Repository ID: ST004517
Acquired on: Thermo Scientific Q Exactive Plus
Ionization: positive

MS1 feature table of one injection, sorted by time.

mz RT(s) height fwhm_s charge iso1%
495.7075 649 5.1e5 4 - -
489.2984 649 4.8e5 3 - -
502.5181 649 4.6e5 3 - -
488.8969 649 4.4e5 4 - -
651.3736 649 2.9e6 4 2 63
506.1241 649 1.5e6 4 - -
609.3783 649 1.1e6 5 2 80
505.9235 649 1.1e6 4 - -
609.6288 649 1.1e6 6 2 44
506.3247 649 1.1e6 4 - -
642.8604 649 9.6e5 5 2 63
585.8353 649 6.9e5 4 2 36
492.5030 649 6.7e5 4 - -
506.5252 649 5.8e5 4 - -
480.8031 649 5.6e5 4 - -
614.3374 649 5.3e5 7 2 86
481.0542 649 5.3e5 4 - -
502.7187 649 5.2e5 4 - -
576.8216 649 4.8e5 6 2 60
634.3457 649 4.8e5 4 2 68
605.3726 649 4.5e5 5 - -
303.1701 650 1.3e6 4 1 19
514.9293 651 1.9e6 3 - -
514.7286 651 1.6e6 3 - -
515.1298 651 1.5e6 3 - -
639.1531 651 1.4e6 4 2 46
638.9023 651 1.2e6 4 2 81
620.6351 651 9.9e5 6 2 41
620.8860 651 7.5e5 5 - -
497.9028 651 7.2e5 3 - -
626.3831 651 7.0e5 3 - -
515.3304 651 6.9e5 3 - -
622.1267 651 6.9e5 4 2 43
621.8755 651 6.7e5 3 2 69
501.3078 651 6.6e5 4 - -
634.8967 651 6.5e5 4 - -
511.5240 651 6.4e5 3 - -
630.6400 651 6.4e5 4 2 40
501.1073 651 5.9e5 3 - -
508.1186 651 5.8e5 3 - -
634.6459 651 5.8e5 3 2 74
497.7024 651 5.7e5 4 - -
511.3235 651 5.4e5 5 - -
630.3888 651 5.4e5 5 2 101
511.7248 651 4.9e5 3 - -
504.7133 651 4.9e5 3 - -
626.1327 651 4.6e5 4 2 112
319.2265 651 4.6e5 4 - -
638.3871 651 4.4e5 7 3 104
649.7348 652 1.3e6 4 3 86
491.8098 652 1.0e6 4 2 51
492.0605 652 9.7e5 4 - -
625.0440 652 5.2e5 6 3 111
274.1436 653 1.0e6 8 1 18
520.3293 653 6.9e5 4 - -
250.1120 653 3.1e6 4 1 12
673.3869 653 2.5e6 4 2 60
523.7346 653 2.0e6 4 - -
523.5339 653 1.5e6 4 - -
523.9351 653 1.4e6 4 - -
650.1598 653 1.2e6 4 2 40
631.6418 653 9.9e5 6 - -
649.9090 653 9.7e5 4 2 119
664.8737 653 9.1e5 4 2 55
506.7082 653 8.6e5 4 - -
524.1357 653 8.3e5 4 - -
510.1134 653 8.0e5 4 - -
506.5074 653 7.3e5 4 - -
631.3910 653 7.2e5 6 2 84
516.9239 653 6.7e5 4 - -
520.1286 653 6.7e5 3 - -
509.9128 653 6.5e5 4 - -
637.3906 653 6.4e5 4 2 42
641.6467 653 6.1e5 4 - -
633.1334 653 6.0e5 3 2 39
513.7194 653 5.9e5 5 - -
520.5300 653 5.6e5 4 - -
636.3506 653 5.5e5 7 2 61
645.9035 653 5.5e5 4 2 45
510.3140 653 5.5e5 4 - -
656.3589 653 5.4e5 4 2 70
513.5189 653 5.4e5 4 - -
506.9091 653 5.2e5 5 - -
513.3180 653 5.2e5 4 - -
632.8821 653 5.0e5 5 2 116
641.3958 653 4.9e5 4 2 85
637.1392 653 4.8e5 4 2 84
516.7232 653 4.4e5 4 - -
508.9202 653 4.3e5 5 - -
502.8163 654 1.6e6 3 2 58
503.0671 654 1.5e6 4 - -
664.4105 654 1.0e6 4 3 89
607.8487 654 7.1e5 4 2 38
639.7194 654 5.8e5 6 3 86
532.5397 655 2.6e6 4 - -
532.3391 655 2.2e6 4 - -
532.7403 655 2.0e6 3 - -
661.1663 655 1.2e6 3 2 50
660.9155 655 1.1e6 3 2 83
532.9408 655 9.6e5 3 - -
529.1345 655 9.2e5 3 - -
518.9186 655 8.4e5 3 - -
642.6483 655 8.1e5 5 2 40
515.5135 655 8.0e5 4 - -
529.3353 655 6.8e5 3 - -
642.3974 655 6.6e5 6 2 98
525.7292 655 6.5e5 3 - -
528.9338 655 6.3e5 3 - -
522.3240 655 6.3e5 4 - -
518.7177 655 6.3e5 4 - -
294.1546 655 6.1e5 7 - -
533.1414 655 6.0e5 3 - -
515.3129 655 5.9e5 4 - -
648.3963 655 5.7e5 3 - -
525.9299 655 5.7e5 3 - -
652.6528 655 5.3e5 6 - -
515.7140 655 5.0e5 4 - -
656.9095 655 4.9e5 3 - -
522.1232 655 4.8e5 4 - -
522.5243 655 4.7e5 4 - -
517.5249 655 4.6e5 6 - -
517.7254 656 5.7e5 5 - -
519.1192 656 5.6e5 4 - -
695.3998 657 2.6e6 4 2 70
354.2483 657 1.8e6 10 1 17
513.8227 657 1.7e6 3 2 57
514.0735 657 1.7e6 4 - -
513.2983 657 9.3e5 3 - -
686.8865 657 8.8e5 4 2 70
524.3182 657 7.3e5 4 - -
679.0857 657 7.3e5 4 3 106
337.2218 657 7.1e5 10 1 18
524.1179 657 6.0e5 4 - -
530.9282 657 5.9e5 4 - -
538.1406 657 5.7e5 4 - -
658.3635 657 5.5e5 6 2 65
524.5192 657 5.3e5 4 - -
482.9622 657 5.0e5 5 3 70
514.5749 657 5.0e5 3 - -
655.1464 657 4.5e5 3 - -
541.3450 657 2.4e6 4 - -
589.3013 657 2.0e6 4 1 35
541.1442 657 2.0e6 4 - -
541.5456 657 1.9e6 4 - -
541.7461 657 1.0e6 4 - -
629.3609 657 1.0e6 5 2 63
672.1730 657 1.0e6 4 2 41
537.9399 657 9.9e5 4 - -
527.7237 657 8.5e5 4 - -
526.5305 657 7.8e5 5 - -
534.5343 657 6.9e5 4 - -
671.9220 657 6.8e5 4 2 90
653.6547 657 6.8e5 5 - -
531.1291 657 6.8e5 4 1 28
537.7390 657 6.7e5 4 - -
527.9244 657 6.6e5 4 - -
527.5229 657 6.4e5 4 1 33
653.4041 657 5.7e5 5 2 80
534.7351 657 5.4e5 4 1 56
541.9469 657 5.4e5 4 - -
526.3304 657 5.3e5 6 - -
531.3296 657 5.0e5 4 - -
663.6597 657 4.9e5 3 - -
526.7315 657 4.9e5 5 - -
659.4033 657 4.8e5 6 - -
534.3338 657 4.7e5 4 - -
654.3939 657 4.6e5 5 3 100
288.1745 658 7.4e5 5 1 26
301.0705 658 4.4e5 5 - -
550.1500 659 2.6e6 3 - -
549.9494 659 2.1e6 3 - -
550.3506 659 2.0e6 3 - -
525.0801 659 1.9e6 3 - -
524.8293 659 1.8e6 3 2 47
550.5513 659 1.2e6 3 - -
533.1236 659 8.7e5 3 - -
546.7447 659 8.4e5 3 - -
683.1793 659 8.2e5 3 2 51
536.5291 659 8.1e5 3 - -
535.3358 659 8.0e5 5 - -
536.3273 659 7.8e5 2 - -
543.3394 659 7.8e5 3 - -
546.9459 659 7.0e5 4 - -
539.9344 659 6.9e5 4 - -
536.7297 659 6.8e5 3 - -
535.1352 659 6.5e5 5 - -
546.5444 659 6.0e5 3 - -
533.3245 659 5.9e5 3 - -
532.9229 659 5.9e5 3 - -
682.9287 659 5.8e5 3 2 125
540.1349 659 5.8e5 3 - -
525.5816 659 5.6e5 3 - -
664.6612 659 5.4e5 5 2 43
535.5364 659 5.0e5 5 - -
520.8237 659 5.0e5 4 - -
543.1391 659 4.9e5 4 - -
539.7336 659 4.8e5 4 1 53
520.5727 659 4.8e5 3 2 63
536.9303 659 4.7e5 3 - -
543.5403 659 4.7e5 4 - -
